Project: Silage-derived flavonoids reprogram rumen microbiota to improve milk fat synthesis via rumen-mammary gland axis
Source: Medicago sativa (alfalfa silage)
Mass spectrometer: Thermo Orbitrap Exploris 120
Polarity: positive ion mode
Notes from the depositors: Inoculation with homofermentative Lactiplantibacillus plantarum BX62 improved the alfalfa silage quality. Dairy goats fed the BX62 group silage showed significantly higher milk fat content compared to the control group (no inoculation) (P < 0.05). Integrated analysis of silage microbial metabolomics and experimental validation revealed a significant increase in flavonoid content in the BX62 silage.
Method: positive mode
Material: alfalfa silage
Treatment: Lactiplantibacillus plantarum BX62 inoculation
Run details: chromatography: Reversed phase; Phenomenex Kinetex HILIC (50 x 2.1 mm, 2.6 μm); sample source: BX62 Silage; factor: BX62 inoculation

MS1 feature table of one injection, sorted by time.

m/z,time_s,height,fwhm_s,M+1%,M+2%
219.1743,184,6.8e6,9,16,-
189.1273,184,6.8e6,4,13,-
237.1849,184,6.2e6,7,15,-
283.1517,184,5.2e6,3,13,-
247.1304,184,3.6e6,3,-,-
285.1674,184,2.2e6,5,-,-
363.1915,184,2.1e6,3,-,-
350.2902,184,2.0e6,4,-,-
493.1343,184,1.8e6,3,27,-
382.2092,184,1.6e6,3,-,-
278.1962,184,1.6e6,3,-,-
435.1651,184,1.4e6,7,-,-
227.1641,184,5.6e6,4,17,-
277.1183,184,3.0e6,3,-,-
613.2286,184,2.9e6,3,37,-
373.2222,184,2.9e6,4,-,-
527.2468,184,2.7e6,8,28,-
375.1556,184,2.4e6,4,-,-
343.1289,184,2.4e6,3,-,-
347.1239,184,2.0e6,4,-,-
461.2764,184,1.8e6,7,-,-
457.1478,184,1.5e6,4,-,-
505.2649,184,1.3e6,4,-,-
397.1386,184,1.2e6,2,-,-
281.1746,184,2.3e6,5,-,-
163.1117,184,2.1e6,3,-,-
526.2180,184,1.9e6,3,28,-
718.2517,184,1.6e6,4,37,-
279.1704,184,1.4e6,3,-,-
350.1825,184,1.4e6,4,-,-
207.0652,185,8.2e6,3,15,-
339.1780,185,4.6e6,5,16,-
179.0702,185,4.3e6,3,-,-
444.2608,185,2.9e6,5,30,-
357.1332,185,2.8e6,4,26,-
311.1829,185,2.5e6,7,-,-
688.2420,185,2.4e6,5,38,-
655.2367,185,2.3e6,5,33,-
227.1265,185,2.2e6,6,-,-
263.1641,185,2.2e6,4,-,-
466.2223,185,2.1e6,4,30,-
203.1042,185,2.0e6,3,-,-
239.1255,185,1.6e6,6,-,-
525.2311,185,1.4e6,5,-,-
243.1590,185,1.4e6,4,-,-
775.2944,185,1.3e6,4,-,-
397.1646,185,9.6e6,4,25,-
380.1931,185,8.9e6,3,16,-
579.2208,185,5.6e6,4,30,-
415.1751,185,3.2e6,4,27,-
574.2654,185,2.6e6,4,37,-
107.0854,185,2.4e6,3,-,-
137.0960,185,1.6e6,4,-,-
375.1437,186,5.6e6,3,23,-
397.1259,186,5.3e6,3,23,-
355.2228,186,3.7e6,3,22,-
406.2074,186,2.0e6,5,-,-
483.0926,186,1.3e6,3,-,-
411.1627,186,2.0e6,5,-,-
572.2497,186,1.5e6,4,39,-
323.1278,186,5.2e6,5,20,-
537.2135,186,3.2e6,4,32,-
577.2054,186,2.5e6,4,32,-
665.2818,186,2.1e6,3,45,-
365.1818,186,1.8e6,3,-,-
278.1607,186,1.7e6,4,-,-
151.0752,186,1.6e6,3,-,-
335.1461,186,1.3e6,4,-,-
371.1699,186,1.3e6,5,-,-
225.1485,187,5.6e6,5,13,-
211.1692,187,4.8e6,3,13,-
366.2140,187,4.6e6,2,-,-
405.1545,187,3.6e6,3,24,-
336.2031,187,3.4e6,3,-,-
241.1046,187,3.0e6,3,-,-
283.1153,187,2.4e6,3,-,-
193.1586,187,2.3e6,8,-,-
419.2905,187,2.3e6,8,26,-
379.1501,187,2.0e6,3,-,-
177.0909,187,1.5e6,3,-,-
269.1746,187,1.3e6,4,-,-
510.2185,187,1.3e6,3,-,-
261.1332,187,1.3e6,3,-,-
359.1489,187,1.2e6,8,-,-
427.1366,187,6.3e6,3,25,-
336.1810,187,1.7e6,3,-,-
399.1420,187,1.6e6,3,-,-
583.2181,187,1.5e6,4,36,-
289.1547,187,1.4e6,6,-,-
515.1738,187,1.3e6,3,-,-
464.2315,188,8.8e6,6,23,-
267.1203,188,5.6e6,3,13,-
412.2675,188,2.8e6,4,20,-
343.2097,188,2.3e6,8,-,-
390.2852,188,2.3e6,3,26,-
285.2060,188,1.8e6,6,-,-
377.1597,188,1.6e6,2,-,-
195.1015,188,1.5e6,4,-,-
609.1458,188,1.3e6,3,-,-
290.1962,188,1.3e6,8,-,-
357.2384,188,1.2e6,3,-,-
346.1873,188,7.3e6,3,17,-
401.1939,188,2.5e6,6,26,-
345.1696,188,2.3e6,3,23,-
303.2166,188,1.5e6,6,-,-
189.0909,188,1.4e6,4,-,-
331.1180,188,1.3e6,4,-,-
805.3046,188,1.3e6,5,46,-
219.1378,188,6.3e6,4,14,-
464.2068,188,4.9e6,3,25,-
237.1485,188,4.3e6,5,15,-
394.2092,188,1.8e6,10,-,-
363.2380,188,1.6e6,5,-,-
457.3276,188,1.3e6,11,-,-
859.1931,189,4.9e6,5,47,15
319.1289,189,4.2e6,3,15,-
322.2013,189,2.8e6,3,-,-
294.1372,189,2.2e6,4,-,-
366.2024,189,2.2e6,3,-,-
296.1555,189,2.0e6,5,-,-
324.2531,189,1.6e6,5,-,-
389.1233,189,1.3e6,3,-,-
497.2021,189,1.3e6,4,-,-
185.1145,189,1.2e6,5,-,-
537.1939,189,8.8e6,3,24,-
311.1275,189,6.5e6,6,19,-
401.1595,189,3.0e6,4,23,-
610.3627,189,2.1e6,2,35,-
479.1188,189,1.6e6,6,-,-
213.1485,190,5.1e6,3,13,-
177.1273,190,3.9e6,3,-,-
270.1132,190,2.7e6,3,-,-
269.1148,190,2.1e6,3,-,-
334.2377,190,9.5e6,5,23,-
383.1468,190,3.9e6,3,22,-
146.0599,190,2.3e6,3,-,-
466.2910,190,1.6e6,6,-,-
397.1768,190,1.5e6,3,-,-
369.1332,190,6.5e6,3,21,-
424.2190,190,5.4e6,4,23,-
339.1226,190,3.0e6,5,19,-
419.1705,190,2.1e6,10,26,-
669.2029,190,2.0e6,3,48,-
249.1120,190,1.6e6,5,-,-
803.2889,190,1.5e6,8,38,-
234.2063,190,1.5e6,3,-,-
373.1282,190,1.4e6,7,-,-
102.0337,190,1.4e6,43,-,-
567.2229,191,7.4e6,5,37,12
549.2122,191,6.3e6,3,35,-
241.1421,191,6.2e6,5,12,-
287.0550,191,3.8e6,3,19,-
350.1961,191,3.4e6,3,21,-
471.0900,191,2.8e6,3,22,-
301.0706,191,2.7e6,5,19,-
602.2599,191,2.2e6,4,-,-
623.1879,191,1.8e6,2,-,-
82.5369,191,1.3e6,47,-,-
389.1596,191,8.2e6,3,24,-
609.2310,191,5.7e6,4,33,9
85.0759,191,5.2e6,3,-,-
632.2609,191,4.8e6,4,37,-
399.2719,191,3.3e6,12,-,-
424.2555,191,2.7e6,3,24,-
327.1438,191,2.2e6,5,-,-
103.0864,191,1.5e6,4,-,-
271.1288,191,1.4e6,3,-,-
464.3013,191,1.3e6,4,-,-
135.1167,191,1.5e6,3,-,-
377.2900,191,1.4e6,15,-,-
319.1153,191,1.4e6,3,-,-
235.1327,192,6.7e6,3,16,-
217.1222,192,6.1e6,3,14,-
306.1911,192,5.8e6,3,-,-
271.1537,192,4.6e6,3,-,-
427.1576,192,3.0e6,4,19,-
345.1446,192,2.9e6,3,21,-
286.1647,192,1.6e6,3,-,-
369.1543,192,1.3e6,4,-,-
351.1437,192,1.3e6,3,-,-
409.2083,192,2.1e6,4,-,-
219.1742,192,1.9e6,4,-,-
537.2137,192,1.8e6,5,33,-
422.2023,192,1.7e6,4,-,-
829.1822,193,5.5e6,5,43,15
355.2227,193,2.1e6,3,-,-
446.2210,193,1.4e6,17,-,-
401.2878,193,1.3e6,5,-,-
320.1606,193,1.3e6,3,-,-
322.2013,193,6.0e6,3,20,-
400.2701,193,1.9e6,5,-,-
378.2486,193,1.6e6,7,-,-
352.1216,193,1.6e6,5,-,-
453.3439,193,1.4e6,3,66,-
358.1663,193,1.3e6,3,-,-
430.2801,193,1.3e6,7,-,-
454.3165,193,6.7e6,6,29,-
255.1202,193,5.4e6,3,-,-
426.2851,193,3.6e6,4,26,-
466.2075,193,3.4e6,3,27,-
